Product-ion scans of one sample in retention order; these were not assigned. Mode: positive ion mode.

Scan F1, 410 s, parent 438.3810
    85.099  7
    89.060  22
    133.085  36
    135.096  3
    143.092  3
    161.129  4
    163.073  5
    177.111  13
    183.210  3
    195.127  6
    239.147  47
    240.150  10
    311.133  3
    315.286  3
    375.371  3
    392.327  3
    410.280  3
    421.352  100
    421.435  3
    422.357  19
    423.356  4
    438.377  19

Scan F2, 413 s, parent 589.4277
    123.115  2
    155.986  2
    171.066  2
    180.900  2
    199.117  2
    213.867  2
    245.041  2
    255.175  2
    274.118  2
    331.235  2
    334.237  2
    337.104  3
    347.144  2
    410.360  3
    430.347  2
    470.358  2
    513.331  2
    568.075  2
    573.430  2
    587.295  4
    587.410  5
    589.428  100

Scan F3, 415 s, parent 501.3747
    137.106  2
    157.090  1
    176.110  2
    185.084  1
    197.226  1
    205.076  2
    275.006  1
    298.174  1
    325.204  1
    332.160  1
    357.329  1
    395.228  1
    414.311  1
    420.704  1
    490.304  1
    493.857  2
    498.268  2
    498.355  1
    498.397  1
    499.226  1
    499.374  22
    501.377  100

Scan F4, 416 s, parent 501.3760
    93.070  2
    112.119  2
    117.049  1
    125.096  1
    135.126  2
    137.128  1
    141.089  2
    176.150  1
    181.045  2
    241.210  2
    293.241  1
    329.213  1
    340.011  2
    436.175  1
    443.343  2
    481.398  2
    484.463  1
    498.295  2
    499.313  2
    499.374  20
    499.455  2
    501.376  100

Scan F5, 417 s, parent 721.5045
    85.101  2
    113.093  2
    184.067  2
    243.210  2
    275.190  2
    281.131  2
    305.854  2
    337.072  2
    341.259  2
    343.236  2
    368.096  2
    383.234  2
    404.287  2
    425.195  2
    447.296  2
    519.332  3
    624.312  3
    639.698  2
    719.452  3
    719.498  3
    719.573  2
    721.507  100

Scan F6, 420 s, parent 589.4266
    121.105  2
    157.066  1
    182.102  1
    202.183  1
    221.094  1
    236.916  1
    285.284  1
    307.245  2
    342.949  1
    409.345  15
    410.359  1
    411.361  2
    427.358  5
    428.363  2
    459.205  1
    501.055  2
    558.994  1
    570.995  2
    584.609  1
    585.766  1
    586.378  1
    589.429  100

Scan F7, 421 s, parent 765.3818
    133.084  5
    137.082  3
    163.080  3
    177.111  4
    242.300  4
    319.221  3
    337.102  34
    338.109  10
    395.201  5
    451.268  100
    452.270  37
    453.284  13
    588.856  3
    717.070  4
    761.435  4
    761.491  3
    761.570  5
    762.293  3
    762.462  3
    763.459  6
    763.505  8
    763.766  4

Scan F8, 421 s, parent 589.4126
    83.082  8
    150.068  12
    157.082  8
    163.084  12
    237.150  8
    277.147  8
    330.743  9
    337.102  18
    352.246  9
    358.271  11
    365.132  9
    366.271  9
    409.260  15
    409.346  100
    410.349  38
    411.350  22
    422.668  12
    427.351  19
    466.121  9
    541.322  9
    587.351  9
    587.393  19

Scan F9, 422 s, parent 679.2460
    79.052  2
    110.104  2
    149.134  2
    211.137  3
    221.103  2
    337.101  62
    338.003  2
    338.104  9
    365.045  2
    365.135  100
    365.262  2
    366.140  23
    367.144  5
    395.369  2
    400.351  2
    443.358  2
    490.380  2
    506.368  3
    576.397  3
    676.833  2
    677.419  6
    677.479  35

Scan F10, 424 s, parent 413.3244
    83.082  1
    111.116  2
    135.100  1
    142.139  1
    149.061  3
    161.096  1
    163.144  1
    175.114  2
    175.151  1
    177.162  1
    194.991  1
    197.116  1
    253.186  1
    270.704  1
    276.279  2
    393.349  1
    395.359  2
    396.369  1
    410.393  1
    411.305  1
    411.360  33
    413.323  100

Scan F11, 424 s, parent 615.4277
    87.041  7
    149.040  9
    159.111  8
    189.049  7
    195.796  7
    203.049  10
    225.168  9
    235.161  9
    320.682  9
    330.704  8
    340.188  7
    343.305  8
    365.134  15
    375.241  9
    395.321  7
    395.365  16
    396.388  7
    612.414  9
    612.806  7
    613.428  11
    613.467  11
    615.427  100

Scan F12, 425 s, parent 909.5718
    87.044  12
    221.121  6
    247.179  7
    254.091  7
    366.173  6
    370.231  7
    423.335  6
    427.303  8
    532.303  6
    567.322  7
    661.487  6
    817.472  6
    863.566  10
    864.565  10
    887.959  6
    904.516  8
    905.552  7
    905.630  15
    906.505  8
    906.636  9
    907.242  6
    909.571  100

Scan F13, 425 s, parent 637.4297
    89.057  8
    137.064  7
    149.052  8
    270.130  7
    277.223  10
    305.240  7
    325.197  80
    325.284  13
    337.101  100
    337.367  8
    338.112  14
    381.165  10
    456.405  9
    466.266  8
    474.384  9
    579.012  8
    633.450  20
    633.670  9
    634.457  72
    635.408  8
    635.457  34
    637.434  63

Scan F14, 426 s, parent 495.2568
    98.984  5
    101.071  6
    133.088  6
    135.116  3
    155.009  6
    163.111  4
    169.089  4
    229.053  10
    283.186  7
    294.946  4
    297.137  4
    327.076  6
    362.313  4
    383.138  8
    439.199  20
    440.186  6
    479.390  5
    492.327  4
    493.134  4
    493.270  7
    493.349  5
    495.256  100

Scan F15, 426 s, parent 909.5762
    88.044  7
    142.078  4
    184.121  5
    215.126  4
    266.159  7
    597.282  9
    631.374  5
    662.416  4
    673.304  5
    736.577  6
    849.461  5
    863.564  10
    864.583  6
    905.405  7
    905.482  5
    905.539  5
    905.634  12
    906.632  10
    907.032  5
    907.499  4
    907.566  8
    909.575  100

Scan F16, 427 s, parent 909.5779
    85.099  7
    87.043  6
    180.994  7
    235.210  6
    250.135  6
    309.192  5
    449.316  6
    452.307  6
    581.427  7
    597.288  5
    640.251  6
    681.453  6
    684.345  7
    705.339  6
    854.986  6
    863.573  10
    864.586  7
    866.435  6
    905.611  12
    906.597  6
    907.521  11
    909.576  100

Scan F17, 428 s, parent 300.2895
    83.083  15
    107.058  6
    111.118  8
    124.070  6
    125.092  6
    128.110  6
    141.123  6
    163.961  6
    164.962  5
    167.181  6
    176.984  7
    177.166  5
    195.153  6
    235.121  7
    240.273  10
    247.247  15
    258.284  6
    260.914  6
    263.237  6
    282.296  8
    298.344  12
    300.286  100

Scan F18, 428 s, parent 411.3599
    81.069  9
    95.084  11
    101.059  11
    111.120  9
    129.068  17
    135.117  12
    157.105  9
    164.934  10
    173.138  10
    215.885  12
    229.156  15
    239.186  10
    253.193  14
    259.243  11
    266.196  9
    313.254  13
    379.252  9
    393.348  27
    394.348  17
    395.292  13
    409.365  12
    411.365  100

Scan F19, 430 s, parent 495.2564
    89.055  4
    112.086  2
    120.033  2
    127.118  2
    179.946  3
    183.211  3
    212.173  3
    229.255  3
    251.031  3
    283.179  10
    284.170  3
    307.108  3
    363.172  5
    419.230  4
    426.364  3
    439.189  9
    440.198  5
    475.301  5
    479.401  7
    493.334  12
    493.545  4
    495.259  100

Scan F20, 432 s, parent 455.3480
    81.068  14
    83.084  18
    109.097  21
    162.905  14
    177.167  15
    187.161  17
    205.199  17
    215.145  19
    271.155  23
    273.226  23
    286.225  19
    337.099  20
    339.229  16
    354.172  14
    419.333  15
    421.346  100
    422.350  37
    437.323  17
    439.112  19
    439.356  77
    440.367  24
    453.336  33

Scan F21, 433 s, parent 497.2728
    112.085  4
    141.052  1
    147.111  2
    154.891  1
    155.017  3
    303.205  2
    365.194  4
    385.149  3
    393.140  2
    393.193  2
    394.196  3
    421.340  2
    441.211  10
    442.208  2
    471.263  2
    494.337  2
    494.563  23
    495.257  18
    495.339  6
    495.535  4
    495.571  7
    497.273  100

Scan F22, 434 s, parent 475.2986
    139.003  15
    157.013  5
    175.019  6
    175.134  6
    184.991  9
    185.007  11
    213.005  9
    251.046  97
    252.046  21
    307.110  59
    308.114  23
    325.150  7
    363.171  100
    364.177  27
    419.233  71
    420.234  23
    421.246  7
    459.345  9
    472.325  10
    473.292  6
    473.333  13
    475.292  51

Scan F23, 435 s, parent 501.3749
    87.050  2
    101.068  1
    129.095  2
    142.946  4
    163.112  3
    201.186  1
    227.132  2
    249.183  2
    261.106  2
    315.186  2
    327.308  2
    353.156  1
    375.806  2
    442.682  1
    471.037  1
    481.385  1
    498.280  6
    498.350  2
    499.266  2
    499.374  33
    499.458  1
    501.376  100

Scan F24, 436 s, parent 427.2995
    83.084  4
    101.069  3
    137.131  4
    147.117  5
    153.130  4
    196.130  6
    199.002  3
    204.181  3
    217.089  4
    235.216  5
    305.240  4
    326.302  4
    338.292  4
    379.205  5
    385.277  5
    391.333  3
    409.317  6
    411.366  10
    412.396  4
    425.244  7
    425.340  5
    427.302  100

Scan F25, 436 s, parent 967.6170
    87.028  7
    87.044  14
    137.104  9
    163.109  7
    181.112  7
    195.098  6
    265.043  7
    269.203  7
    345.237  7
    355.309  7
    395.697  9
    499.370  7
    515.372  7
    567.368  7
    709.487  9
    921.617  12
    922.620  11
    923.598  8
    923.629  8
    963.660  19
    965.612  9
    967.614  100

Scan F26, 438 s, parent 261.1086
    119.082  5
    160.988  5
    182.947  10
    186.091  13
    186.186  7
    187.075  7
    261.110  100

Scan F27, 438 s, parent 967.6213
    87.043  9
    164.926  6
    164.956  7
    165.163  6
    261.171  6
    320.881  7
    393.230  7
    396.759  9
    450.237  7
    499.373  10
    601.317  6
    604.434  7
    649.383  7
    730.873  7
    752.401  6
    921.604  15
    922.623  12
    963.460  6
    963.674  8
    964.585  10
    964.674  10
    967.623  100

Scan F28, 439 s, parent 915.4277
    179.067  3
    259.033  6
    315.096  11
    316.100  1
    321.926  2
    427.177  2
    471.178  2
    499.239  3
    501.259  1
    527.237  5
    545.244  4
    546.254  1
    601.216  2
    601.311  100
    602.314  32
    603.321  6
    604.323  1
    677.975  4
    789.992  3

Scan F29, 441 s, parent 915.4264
    179.069  2
    247.929  2
    259.033  5
    315.097  10
    316.103  1
    427.187  1
    443.180  2
    471.171  2
    499.245  3
    501.280  1
    527.237  4
    545.248  4
    601.310  100
    602.315  28
    603.319  7
    604.319  1
    677.967  2
    789.988  3

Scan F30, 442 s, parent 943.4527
    159.017  2
    179.066  3
    203.126  1
    259.034  5
    260.039  1
    315.097  14
    443.180  1
    453.162  1
    471.178  1
    472.171  2
    481.273  2
    483.380  1
    484.386  2
    499.239  1
    527.234  6
    545.247  4
    601.193  2
    601.311  100
    602.204  1
    602.313  25
    603.318  6
    604.322  1

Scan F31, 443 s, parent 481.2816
    97.061  4
    97.098  5
    107.084  6
    140.071  6
    141.053  5
    149.062  5
    165.061  5
    207.146  4
    212.145  5
    221.045  5
    225.061  5
    246.232  5
    321.289  7
    342.722  7
    375.213  6
    415.375  5
    423.166  6
    426.208  5
    463.381  5
    479.266  57
    479.369  7
    481.277  100

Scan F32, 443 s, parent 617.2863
    146.978  27
    165.085  32
    264.119  25
    286.035  23
    301.230  25
    323.084  37
    323.271  25
    337.105  59
    389.770  34
    401.286  100
    411.339  24
    471.188  31
    471.809  24
    496.786  25
    562.233  51
    569.310  24
    599.438  31
    614.354  38
    614.409  77
    615.392  40
    615.459  97
    615.589  46

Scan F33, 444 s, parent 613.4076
    115.072  4
    125.003  6
    153.106  4
    159.136  4
    193.081  4
    197.120  4
    217.112  4
    233.274  4
    265.066  5
    309.238  5
    366.155  4
    394.359  4
    394.995  4
    505.215  4
    579.493  4
    595.315  4
    610.414  7
    610.462  5
    611.352  4
    611.460  8
    611.826  4
    613.413  100

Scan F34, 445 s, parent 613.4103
    109.871  5
    117.091  6
    179.025  4
    189.126  4
    201.041  4
    201.163  5
    211.101  6
    233.174  7
    244.146  5
    245.179  6
    255.160  4
    269.152  5
    286.170  5
    428.334  4
    599.403  4
    610.074  5
    610.420  10
    610.574  5
    610.928  4
    611.336  4
    611.388  7
    613.416  100

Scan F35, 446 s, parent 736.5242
    109.063  17
    154.088  13
    172.099  12
    193.118  9
    233.129  13
    243.211  12
    313.088  8
    362.298  9
    378.193  9
    399.215  11
    480.298  10
    512.292  10
    538.448  20
    556.454  100
    557.461  22
    574.465  80
    575.479  28
    576.453  10
    632.409  9
    642.873  8
    733.473  18
    734.541  11

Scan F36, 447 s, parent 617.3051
    179.061  2
    205.037  2
    259.035  4
    269.136  10
    270.135  2
    277.041  2
    310.236  2
    315.091  7
    317.171  5
    321.237  3
    365.137  3
    389.167  4
    556.018  3
    561.242  3
    613.921  6
    614.402  6
    614.443  4
    615.309  3
    615.342  4
    615.413  7
    615.451  9
    617.306  100

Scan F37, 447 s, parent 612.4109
    99.079  5
    152.998  4
    161.140  4
    180.986  6
    216.148  4
    225.049  3
    233.173  4
    259.038  4
    315.094  3
    317.166  3
    353.309  4
    407.061  3
    449.366  3
    502.035  3
    595.324  4
    595.479  3
    601.448  3
    609.399  4
    609.946  5
    610.336  3
    610.448  4
    612.413  100

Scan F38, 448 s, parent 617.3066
    167.065  5
    177.114  4
    206.111  4
    261.146  8
    269.101  5
    270.141  8
    275.040  4
    306.692  4
    307.186  4
    315.098  11
    316.106  4
    338.120  4
    351.143  5
    481.257  5
    515.242  5
    543.241  11
    561.243  6
    613.415  5
    613.911  6
    614.402  11
    615.437  10
    617.305  100

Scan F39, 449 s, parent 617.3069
    85.102  4
    121.103  4
    127.145  4
    180.072  6
    251.121  6
    269.132  6
    275.031  7
    298.286  4
    315.094  12
    318.168  4
    389.168  7
    401.276  5
    487.316  5
    517.207  4
    543.207  4
    561.232  4
    613.904  6
    614.410  6
    614.449  9
    615.412  10
    615.446  9
    617.308  100

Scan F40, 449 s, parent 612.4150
    117.088  7
    133.101  4
    180.985  10
    186.128  9
    227.122  6
    233.173  8
    278.993  5
    283.257  6
    293.164  5
    295.227  5
    315.104  11
    397.281  5
    447.296  5
    539.261  6
    561.245  6
    573.455  6
    595.332  4
    608.393  5
    608.993  4
    609.414  9
    610.337  5
    612.412  100

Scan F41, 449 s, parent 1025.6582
    87.044  5
    89.869  3
    131.049  3
    133.088  3
    445.309  4
    462.880  4
    499.372  3
    551.312  5
    559.514  3
    617.300  4
    675.402  3
    705.432  3
    720.593  3
    755.325  3
    921.635  3
    922.590  3
    979.661  5
    980.672  5
    1021.704  7
    1022.700  4
    1023.636  5
    1025.664  100

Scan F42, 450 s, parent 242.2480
    83.085  3
    84.066  4
    85.098  8
    98.072  3
    100.936  5
    142.075  4
    163.077  4
    163.143  4
    224.234  5
    230.008  7
    242.249  100

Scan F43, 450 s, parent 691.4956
    90.066  4
    101.067  5
    119.085  8
    227.124  5
    275.198  7
    279.118  4
    291.161  5
    294.204  4
    337.103  8
    361.227  6
    551.311  6
    557.450  5
    665.464  5
    674.542  5
    686.084  5
    688.413  5
    688.533  5
    689.116  5
    689.372  10
    689.444  9
    689.476  8
    691.496  100

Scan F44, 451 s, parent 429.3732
    95.084  8
    123.118  10
    131.083  8
    137.130  6
    145.100  15
    175.155  7
    185.130  7
    190.138  7
    197.131  6
    202.169  7
    225.162  8
    253.190  10
    299.234  8
    331.268  9
    393.354  13
    409.343  10
    411.043  8
    411.364  31
    412.361  17
    427.307  22
    427.357  21
    429.369  100

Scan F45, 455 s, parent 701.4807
    99.078  2
    125.004  1
    139.104  1
    184.071  7
    233.169  4
    295.688  1
    309.287  1
    310.282  2
    312.246  1
    337.100  2
    355.211  2
    365.138  1
    367.273  1
    419.234  2
    680.504  1
    697.064  1
    697.550  1
    698.526  1
    699.197  1
    699.344  1
    699.444  4
    701.479  100

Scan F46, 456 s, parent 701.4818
    87.043  3
    101.078  2
    146.120  2
    175.131  2
    184.075  2
    207.210  2
    277.222  2
    299.255  2
    309.216  2
    309.275  4
    337.101  2
    361.306  2
    419.227  2
    510.310  2
    513.369  2
    573.335  2
    687.479  3
    698.469  2
    698.528  3
    699.429  2
    699.486  2
    701.480  100

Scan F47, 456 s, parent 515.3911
    111.117  3
    115.035  3
    115.071  4
    142.029  4
    177.127  3
    193.120  3
    227.143  3
    231.120  6
    244.178  3
    257.261  4
    258.233  4
    313.236  4
    338.219  4
    428.290  4
    439.187  3
    495.385  4
    509.322  4
    512.503  3
    513.304  3
    513.347  8
    513.492  3
    515.391  100

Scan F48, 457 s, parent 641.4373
    81.032  7
    117.088  10
    123.075  5
    142.136  5
    148.898  4
    151.143  4
    175.131  5
    215.143  5
    273.181  7
    325.195  17
    326.195  4
    337.104  15
    338.098  6
    345.201  6
    365.139  5
    630.922  5
    638.428  8
    638.470  4
    638.961  4
    639.393  7
    639.457  10
    641.435  100

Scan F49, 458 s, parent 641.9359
    117.072  6
    117.091  11
    133.083  9
    165.868  7
    184.109  7
    186.123  11
    215.136  8
    261.110  6
    325.193  31
    327.207  9
    331.230  13
    337.110  24
    353.312  7
    363.333  7
    419.283  5
    493.197  6
    618.781  6
    621.441  8
    638.387  6
    639.465  14
    639.971  7
    641.938  100

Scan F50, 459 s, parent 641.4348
    77.003  4
    111.118  4
    117.090  9
    149.059  4
    175.134  10
    185.097  4
    186.120  7
    197.858  4
    225.144  4
    273.188  7
    325.205  5
    337.104  10
    468.980  4
    621.408  4
    637.906  5
    638.367  6
    638.393  7
    638.447  4
    638.966  17
    639.204  4
    639.449  15
    641.436  100

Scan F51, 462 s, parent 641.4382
    117.092  9
    123.115  6
    124.999  4
    175.136  5
    186.123  6
    190.015  4
    215.164  4
    244.161  8
    245.164  4
    273.700  9
    275.138  4
    283.087  4
    310.243  4
    325.197  22
    337.101  10
    630.429  6
    638.366  5
    638.451  5
    638.934  8
    639.373  7
    639.434  8
    641.435  100

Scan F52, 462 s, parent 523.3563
    129.068  5
    133.096  3
    145.087  4
    167.029  4
    192.110  3
    201.154  4
    209.085  6
    211.093  5
    240.054  5
    240.271  3
    265.259  3
    267.117  4
    309.280  5
    309.301  4
    354.805  4
    366.233  5
    441.304  3
    501.292  3
    520.315  16
    520.819  10
    521.340  38
    523.361  100

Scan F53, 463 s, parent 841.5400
    99.078  6
    151.114  7
    165.149  6
    337.106  11
    365.026  7
    365.149  12
    367.108  7
    368.114  6
    416.279  8
    443.202  6
    489.337  13
    508.317  7
    523.362  38
    524.369  17
    532.885  7
    535.359  8
    551.314  7
    671.450  6
    837.597  6
    838.600  20
    839.566  13
    841.540  100

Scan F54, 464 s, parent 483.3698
    83.084  2
    85.100  1
    97.100  3
    123.113  1
    125.096  7
    133.094  1
    151.140  1
    157.103  1
    171.101  5
    185.078  1
    189.114  4
    227.130  3
    237.090  1
    239.249  1
    245.978  1
    275.201  1
    318.041  1
    447.164  1
    459.173  1
    463.363  1
    481.359  10
    483.373  100

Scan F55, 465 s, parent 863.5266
    97.065  3
    228.186  5
    292.298  5
    305.097  5
    305.213  4
    337.103  5
    402.352  3
    489.343  7
    519.300  4
    534.311  5
    551.253  4
    551.326  25
    552.330  9
    553.307  5
    577.373  4
    802.470  3
    859.554  3
    859.610  5
    860.366  3
    860.479  3
    861.511  3
    863.527  100

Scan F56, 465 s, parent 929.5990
    149.058  12
    169.028  16
    239.113  11
    323.095  9
    331.194  9
    357.264  10
    390.351  8
    445.315  11
    455.156  13
    471.334  13
    490.458  9
    499.155  10
    515.342  21
    533.358  18
    551.328  9
    577.399  9
    595.332  12
    646.466  10
    908.633  9
    914.260  9
    927.694  12
    929.592  100

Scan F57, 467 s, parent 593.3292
    80.940  9
    85.099  8
    95.079  7
    101.070  9
    111.118  10
    121.065  8
    166.089  8
    225.115  7
    238.180  7
    295.235  7
    297.271  8
    303.114  8
    309.332  14
    310.308  19
    431.310  7
    537.266  10
    587.027  8
    591.381  11
    591.449  16
    591.506  8
    591.539  9
    593.332  100

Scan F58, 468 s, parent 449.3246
    134.070  7
    140.153  7
    141.087  11
    154.126  9
    155.095  8
    157.099  8
    159.081  9
    161.097  13
    163.115  7
    189.159  8
    201.157  7
    221.144  6
    225.023  8
    232.104  11
    261.041  8
    302.987  8
    334.912  8
    409.299  13
    411.352  7
    417.405  10
    447.294  12
    449.327  100

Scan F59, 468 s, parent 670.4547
    81.029  7
    117.088  20
    157.117  5
    158.061  4
    175.135  6
    223.965  4
    233.174  12
    244.164  7
    291.158  4
    311.288  6
    339.310  4
    349.268  4
    353.275  6
    365.126  6
    431.099  4
    481.361  4
    622.112  4
    659.959  6
    667.490  16
    667.979  14
    668.490  15
    670.455  100

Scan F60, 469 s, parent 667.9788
    93.072  13
    95.086  11
    117.089  54
    157.100  11
    175.131  46
    244.169  24
    271.151  12
    273.182  21
    287.206  13
    291.212  12
    325.198  15
    338.107  11
    357.258  22
    365.132  28
    401.289  28
    478.251  12
    599.128  11
    659.459  13
    664.926  20
    665.433  100
    666.440  42
    667.982  54

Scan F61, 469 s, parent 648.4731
    117.089  31
    118.102  3
    127.115  3
    166.131  5
    175.125  3
    175.139  3
    195.142  4
    204.155  13
    233.084  3
    233.174  13
    249.052  3
    291.183  3
    291.205  3
    336.085  3
    337.104  100
    338.108  26
    365.113  3
    411.080  3
    430.193  5
    497.317  3
    515.229  3
    645.471  6

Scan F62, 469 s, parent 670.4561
    81.031  5
    117.088  11
    175.132  9
    186.125  5
    215.152  5
    234.174  4
    242.278  4
    244.160  9
    273.180  4
    291.211  4
    365.131  10
    397.217  4
    447.266  4
    659.468  5
    659.838  7
    667.387  4
    667.439  10
    667.509  11
    667.956  8
    668.487  15
    668.610  5
    670.454  100

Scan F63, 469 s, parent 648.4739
    101.066  3
    115.075  7
    117.090  28
    119.057  2
    175.132  12
    177.142  3
    204.150  6
    233.175  10
    234.183  3
    329.209  3
    335.214  3
    337.041  3
    337.103  100
    337.892  3
    338.109  22
    339.120  3
    350.260  3
    408.304  2
    611.438  3
    645.416  6
    646.423  3
    646.497  3

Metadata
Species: Homo sapiens
Mass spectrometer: maXis
Preparation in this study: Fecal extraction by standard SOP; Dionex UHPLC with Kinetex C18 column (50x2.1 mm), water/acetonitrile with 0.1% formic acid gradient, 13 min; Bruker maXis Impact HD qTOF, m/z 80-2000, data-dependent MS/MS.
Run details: material: feces
Dataset: Danone fermentation study
Keywords: fecal, fermentation, fermented foods
Repository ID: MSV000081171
